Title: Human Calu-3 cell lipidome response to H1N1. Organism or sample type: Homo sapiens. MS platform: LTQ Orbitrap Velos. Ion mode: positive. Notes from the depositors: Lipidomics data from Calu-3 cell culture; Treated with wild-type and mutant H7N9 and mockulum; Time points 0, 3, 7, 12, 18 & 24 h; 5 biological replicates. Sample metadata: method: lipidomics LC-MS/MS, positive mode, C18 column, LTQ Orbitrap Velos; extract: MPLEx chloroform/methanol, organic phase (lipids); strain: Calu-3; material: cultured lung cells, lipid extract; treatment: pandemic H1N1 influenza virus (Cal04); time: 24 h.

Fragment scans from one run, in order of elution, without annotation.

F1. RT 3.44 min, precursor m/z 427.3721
MZ = 97.0273,101.0584,111.0425,128.9512,129.0528,136.0598,144.9250,147.0630,156.9462,164.9185,269.2070,329.7198,348.0650,357.3830,392.7672
I = 19,205,563,24,443,1000,15,51,18,21,80,13,219,11,11

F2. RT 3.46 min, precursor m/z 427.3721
MZ = 111.0594,128.9602,136.0513,141.0774,251.2722,269.1407,287.1759,298.0876,315.0785,330.1356,348.0876,367.1804,409.0199,410.2625
I = 32,116,95,24,13,1000,262,15,13,11,43,10,28,31

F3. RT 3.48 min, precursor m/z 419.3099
MZ = 127.0267,149.0156,167.0811,195.0932,266.8173,270.2256,271.2872,275.1225,279.0371,280.0279,285.0411,291.1499,293.1199,294.0740,297.2053,298.2666,303.9030,315.1151,322.0118,328.8722,330.0355,334.0494,334.9561,341.2376,347.1199,348.0037,354.3662,357.0256,358.1450,359.1891,375.0115,387.4518,389.0970,390.2315,396.7499,400.8287
I = 583,198,31,22,22,23,13,1000,21,34,14,16,624,17,62,18,20,22,41,14,22,37,26,30,15,30,16,28,28,32,114,25,36,28,25,80

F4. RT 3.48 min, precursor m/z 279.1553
MZ = 93.9546,95.0843,109.0991,121.0991,122.1414,123.1156,144.9250,149.0209,150.0997,185.7826,203.1950,243.2051,248.9706,259.8568,261.1804,261.2189
I = 146,200,213,166,137,148,162,1000,127,149,142,242,464,126,261,222

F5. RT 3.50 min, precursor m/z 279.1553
MZ = 85.0852,95.1332,111.0229,123.1234,124.9143,126.9859,133.1730,147.0953,148.9661,151.0627,163.0567,167.0136,175.0994,179.1165,180.9532,183.0145,204.9926,207.8590,209.0206,219.0648,221.2611,236.9724,243.2453,251.1432,261.2971,262.0820
I = 11,12,28,27,10,24,40,17,131,20,22,99,28,14,24,15,1000,10,17,22,11,18,44,35,172,22

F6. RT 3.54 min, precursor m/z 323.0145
MZ = 117.1422,120.9911,141.1215,142.9513,151.1956,155.1212,156.1975,169.0160,182.8974,205.2050,207.0568,208.9112,210.9570,212.8949,221.1505,225.2194,227.1054,232.2916,235.0868,245.0608,248.9795,261.1446,263.1638,264.0285,267.2366,275.9846,277.1681,279.0001,280.3432,281.1124,287.2111,295.3395,305.1183
I = 25,26,26,32,26,28,64,31,117,26,44,342,862,64,27,63,54,22,46,47,180,115,51,27,98,29,132,121,32,56,229,44,1000

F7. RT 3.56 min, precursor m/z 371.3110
MZ = 94.9405,99.0456,101.0583,111.0425,116.9669,129.0528,133.0841,147.0629,177.1093,181.8335,195.0335,264.7689,266.9952,285.0056,329.0745,329.8302,355.0650
I = 27,28,234,583,30,562,188,126,32,29,126,26,142,796,32,38,1000

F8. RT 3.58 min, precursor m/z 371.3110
MZ = 111.0601,129.0225,146.9660,177.0917,241.1805,259.1041,283.0574,352.9663,353.9958,355.0392,356.0155
I = 15,93,89,10,113,476,12,16,28,1000,35

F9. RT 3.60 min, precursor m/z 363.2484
MZ = 99.1282,148.9875,152.0671,167.1283,176.0762,187.1743,210.0205,211.0824,215.9088,233.0697,237.2483,243.0327,244.1032,247.0339,249.9740,251.0221,265.1487,279.0773,282.1258,287.0262,291.1551,293.1357,300.8736,303.1883,304.1120,305.1889,319.0021,319.9284,327.3181,335.1900,345.0240,345.9539,354.1608
I = 261,184,18,15,14,13,47,29,19,19,14,25,93,1000,14,13,236,18,17,32,10,10,14,22,20,21,34,16,20,15,209,70,65

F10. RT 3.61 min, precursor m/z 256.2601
MZ = 95.0841,102.0901,113.0695,116.1057,138.0895,142.0954,224.1726,256.2600
I = 5,28,35,10,7,28,143,1000

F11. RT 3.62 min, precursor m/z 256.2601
MZ = 102.1203,124.1597,131.1020,141.1519,143.0503,146.0411,152.0965,161.0398,164.9413,167.1678,168.1183,170.2119,174.0698,182.1047,192.0433,194.0032,196.1953,196.9970,198.0490,199.0753,200.0942,210.2151,211.1733,212.0320,221.0966,224.1279,225.2820,227.1230,238.2349,239.1690,240.2532
I = 15,22,27,56,30,13,12,25,21,35,17,29,39,23,23,30,33,54,27,22,14,73,57,46,22,733,86,43,1000,649,55

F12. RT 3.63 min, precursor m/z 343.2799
MZ = 92.0840,138.9908,156.9461,157.0076,199.9078,213.0647,230.0284,230.0653,246.9684,248.0394,268.1476,283.0908,301.0992,331.8168
I = 101,113,511,98,94,100,508,128,112,212,150,1000,164,124

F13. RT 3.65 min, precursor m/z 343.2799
MZ = 100.0698,101.0217,111.0517,113.0846,119.0006,135.1729,145.1723,157.0651,171.9434,175.9114,211.0574,212.0961,213.2033,230.0738,231.1410,240.1189,243.1069,244.0565,254.1732,266.8849,268.1494,269.1999,283.1268,284.1699,284.9550,287.2503,298.2092,299.1744,300.2667,306.7460,311.1506,315.2740,325.2463,326.1344,327.2269,334.2078
I = 127,51,92,62,169,30,33,29,33,55,52,138,77,177,279,194,155,158,64,41,29,131,1000,38,36,52,109,72,114,32,64,36,446,392,42,172

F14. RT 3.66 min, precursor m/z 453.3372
MZ = 114.0898,209.1616,226.1881,227.1720,228.1561,322.2444,340.2549,435.3267,453.3371
I = 13,40,13,11,22,122,36,669,1000

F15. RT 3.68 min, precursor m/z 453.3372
MZ = 209.1619,322.2572,340.2360,435.3156,436.3954
I = 13,110,15,1000,17

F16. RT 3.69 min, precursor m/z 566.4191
MZ = 114.0899,209.1617,210.0465,228.1561,322.2444,339.2706,340.2548,341.2386,379.0644,434.3418,435.3265,453.3365,530.3982,548.4091,566.4188
I = 10,39,12,14,56,8,10,17,8,5,105,44,6,540,1000

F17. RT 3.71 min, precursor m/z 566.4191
MZ = 209.1580,322.3301,391.1425,435.3379,436.3853,453.2898,467.3245,534.2302,548.4113,549.4111,550.5922
I = 10,38,16,206,25,32,16,12,1000,423,17

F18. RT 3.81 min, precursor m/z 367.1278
MZ = 90.0539,91.0531,114.0357,116.0691,158.0417,160.0404,172.0411,176.0682,186.0558,200.0348,203.0785,208.0937,217.0610,218.0450,220.0395,232.0602,234.0548,317.0909,321.1234,335.1012
I = 100,31,59,65,12,1000,18,66,12,58,41,68,444,15,184,46,80,48,11,264

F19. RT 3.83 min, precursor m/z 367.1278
MZ = 114.0814,159.9543,163.0834,175.1284,193.1346,204.0074,208.0043,211.1255,232.0818,233.1532,247.2617,249.1150,277.1149,291.1134,293.3383,301.1436,307.1552,309.1555,321.1984,322.9330,325.2427,335.1104,340.0407,349.2612,351.0520
I = 31,1000,10,12,12,11,228,13,45,16,15,19,11,13,14,12,26,74,22,14,15,182,40,100,10

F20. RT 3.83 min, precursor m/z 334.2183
MZ = 199.1299,213.1453,215.1246,249.0576,334.2180
I = 12,55,1000,35,525

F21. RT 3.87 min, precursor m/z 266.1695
MZ = 128.9041,132.0249,135.1200,140.0136,147.9538,164.9453,168.0117,179.9424,180.8202,183.8850,186.1552,188.9912,194.1776,200.0583,205.9588,207.1049,208.2042,216.1861,217.7899,220.1059,221.2551,223.2659,224.1818,224.9578,230.1704,231.2127,234.0325,238.1300,239.0625,247.1803,248.2027,249.0445,249.8408
I = 61,33,35,37,30,25,25,23,42,41,54,34,33,59,21,156,224,63,41,72,36,36,29,101,95,38,65,249,94,56,1000,486,36

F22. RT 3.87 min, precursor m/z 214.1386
MZ = 95.0481,99.0430,101.9995,140.9983,154.0851,158.0245,167.9688,171.0119,193.9600,196.1309,208.9841,214.1382
I = 7,7,8,95,9,46,10,7,7,9,6,1000

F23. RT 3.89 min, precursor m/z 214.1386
MZ = 99.1207,123.9714,132.9695,144.0675,152.9889,154.1784,157.9852,168.1808,171.9920,172.9006,178.1382,182.1820,184.1180,186.1343,196.0786,197.0580,206.7670
I = 50,80,53,39,37,226,628,96,114,123,90,77,102,51,1000,884,31

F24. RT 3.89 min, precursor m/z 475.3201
MZ = 109.9759,120.0765,164.9177,176.0648,185.1153,186.1192,189.1463,199.1306,200.1336,201.1090,202.1133,210.0461,215.1235,216.1272,249.0574,273.8693,288.1505,288.9983,391.0905,418.1570,447.7929,472.0741,475.3172
I = 47,43,52,79,83,80,39,97,124,168,87,282,113,106,305,41,57,46,86,44,37,39,1000

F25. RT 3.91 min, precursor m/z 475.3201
MZ = 185.9641,187.0043,195.0056,197.1888,200.9642,202.0409,210.0027,215.0633,221.8380,227.0895,248.9748,269.2318,335.9011,339.8767,341.2603,344.0222,355.1003,372.0136,377.1642,377.9494,383.1068,390.1550,391.0264,395.2896,413.1083,414.1040,415.1402,417.2233,419.4380,430.8630,443.7270,453.2247,457.0544,458.1440,459.0272,466.4154
I = 53,45,47,55,83,81,146,62,41,41,53,77,86,96,45,81,40,46,214,89,45,139,181,38,291,76,65,60,46,192,55,51,184,1000,65,147

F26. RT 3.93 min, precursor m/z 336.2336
MZ = 103.0373,109.0996,125.0946,153.0888,155.1046,164.9173,171.0997,173.1147,185.1144,199.1298,203.1246,217.1402,318.2240,336.2334
I = 26,27,11,69,65,15,10,14,306,242,18,901,30,1000

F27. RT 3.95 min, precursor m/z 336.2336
MZ = 114.0957,120.1335,123.1411,155.1419,171.1181,185.1006,189.1794,199.1076,203.2229,217.0906,222.0441,233.2109,234.1419,244.1355,251.1635,251.9776,262.2713,264.1913,265.0447,266.2462,275.9811,278.2945,291.1967,294.1971,308.2380,309.1101,313.1243,318.2800,319.2521,336.2293
I = 21,31,15,38,15,239,15,96,22,1000,14,18,28,11,41,16,11,13,17,11,13,28,29,31,14,14,13,367,67,88

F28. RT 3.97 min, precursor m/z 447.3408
MZ = 85.0601,141.0035,227.0648,239.1417,288.1264,289.1428,293.1942,296.1328,303.2335,307.2412,318.0211,326.0884,334.2873,343.2202,349.0919,357.3311,360.8835,361.8795,363.1167,370.2763,373.1176,380.9496,381.8632,382.7362,384.9877,387.0252,389.1515,389.9637,397.4653,403.3004,404.0478,409.1001,410.8510,429.0864,430.1561,431.1791
I = 72,578,66,48,93,1000,47,76,66,720,53,70,96,90,189,86,59,163,60,64,90,123,52,129,75,123,106,58,126,113,61,68,111,752,219,479

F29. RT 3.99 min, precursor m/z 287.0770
MZ = 101.1303,159.8936,177.0802,201.2555,211.1057,213.2205,214.9749,223.2062,225.0259,227.0505,229.1691,231.1028,241.1425,243.2337,245.1900,255.1134,257.1044,258.9325,269.1487,270.2789
I = 14,11,1000,32,12,13,18,26,32,87,38,25,25,13,16,402,180,25,301,68

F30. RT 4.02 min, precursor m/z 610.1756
MZ = 120.9665,130.9137,149.0428,167.0525,184.0703,221.0812,225.0401,239.0913,266.9951,281.0471,285.0060,299.0575,322.2167,326.9610,344.9711,355.0651,400.9791,415.0290,418.9882
I = 25,28,483,89,79,596,65,248,142,301,931,418,24,40,140,1000,236,91,144

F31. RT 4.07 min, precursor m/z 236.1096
MZ = 138.1259,159.0629,171.8681,189.8784,194.8838,199.8746,212.8941,222.8896,227.9221
I = 1000,240,106,166,57,49,425,102,62

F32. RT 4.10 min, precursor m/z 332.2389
MZ = 199.1298,213.1453,248.1971,290.2437,332.2384
I = 113,1000,19,92,607

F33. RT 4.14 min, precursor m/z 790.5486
MZ = 247.1325,309.1659,358.8047,411.1528,471.3213,512.8011,530.2034,543.2097,597.2449,605.6575,621.4091,622.7719,634.8642,642.9257,654.9022,667.5601,692.3242,701.1305,705.9956,718.5891,719.3207,724.1465,731.0029,752.7914,754.9272,762.2527,772.3301,773.4041,780.9590,784.8492
I = 25,49,26,72,84,31,67,57,43,1000,14,217,102,36,27,37,45,50,183,107,37,54,56,47,91,80,315,196,182,243

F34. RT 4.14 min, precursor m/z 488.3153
MZ = 93.8961,109.9503,133.0846,171.0989,185.1145,187.0935,187.2182,199.1298,200.1331,201.1091,213.1454,215.1245,216.1298,225.8497,227.1606,229.1400,243.1560,246.9802,289.2521,305.7940,319.9734,379.7381,414.8826,435.7249,466.3636,488.3144
I = 14,14,43,35,157,19,13,1000,22,116,141,979,20,18,31,137,66,15,14,15,17,14,13,13,14,436

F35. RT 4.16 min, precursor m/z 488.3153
MZ = 125.0797,185.1678,199.0615,201.0538,213.1976,215.0245,216.1285,229.0732,235.1406,243.1403,257.0850,320.0681,323.0265,341.8856,357.0545,400.9790,403.9184,406.6834,413.3081,415.2108,416.0722,425.0025,427.0821,427.9548,429.4633,432.2280,439.8000,443.7219,451.9730,453.1171,461.1188,467.7735,469.9341,471.2658,477.6669,488.3165
I = 31,64,442,107,76,629,79,99,45,52,33,50,33,41,45,49,36,39,78,31,42,76,45,112,32,96,37,85,40,56,42,69,174,1000,54,197

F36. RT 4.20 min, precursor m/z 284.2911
MZ = 149.0182,157.0921,160.8352,166.1656,170.1695,173.1207,178.0416,179.1419,181.0404,184.9754,189.1601,196.0655,200.1230,202.0844,207.1751,208.1650,209.1080,210.2227,212.0615,214.1163,221.1636,222.1061,223.0814,234.0556,239.2033,242.0940,242.8393,248.1099,252.1289,253.1763,256.1841,266.1975,267.1341
I = 37,20,13,13,10,15,35,14,31,25,13,15,190,19,10,55,23,60,19,137,13,61,26,16,74,26,21,50,78,32,15,1000,263

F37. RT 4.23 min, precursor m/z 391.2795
MZ = 71.0863,113.0497,148.9729,166.9767,260.9396,271.1938,272.2013,279.0872,331.2180,373.1315,374.1809
I = 74,309,861,176,275,28,50,1000,10,18,15

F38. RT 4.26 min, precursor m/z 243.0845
MZ = 89.1183,97.0201,98.1234,110.0701,120.1211,123.0593,125.0853,126.0299,127.0143,127.9932,135.0278,139.0188,139.9966,151.1044,153.0324,154.0129,155.1967,156.1272,161.1837,163.1624,166.0185,168.0977,169.0392,179.9843,183.1600,185.1198,197.0722,197.9463,199.1073,199.9830,201.0395,207.1460,215.2015,225.1699,226.2198
I = 61,44,36,299,35,36,136,68,43,165,108,205,109,55,27,104,54,139,65,93,131,115,165,56,179,157,103,51,173,113,149,115,61,1000,820

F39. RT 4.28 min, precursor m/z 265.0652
MZ = 97.1001,109.0991,121.0992,135.1145,151.9877,168.1836,180.1254,188.9791,206.1365,207.1206,216.9728,222.9731,223.9746,224.9760,237.1145,240.0266,247.0530,247.1219,247.1655,247.2368,265.0648
I = 12,16,16,12,11,10,10,175,21,18,43,457,307,22,11,11,32,16,30,20,1000

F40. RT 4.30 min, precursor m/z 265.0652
MZ = 81.0602,95.1142,122.0206,131.0482,133.0773,135.1726,145.0052,149.0909,151.0661,159.1611,162.9516,166.9073,168.1954,180.0540,181.0788,187.1126,193.2093,195.0979,203.1779,205.1469,206.1553,207.0429,211.1215,216.9346,219.2120,221.1749,223.1404,227.1371,229.1754,231.9608,236.9345,247.0519
I = 13,15,11,25,42,23,13,36,13,11,22,22,19,10,31,19,14,26,19,114,281,37,12,47,22,20,39,23,75,16,12,1000
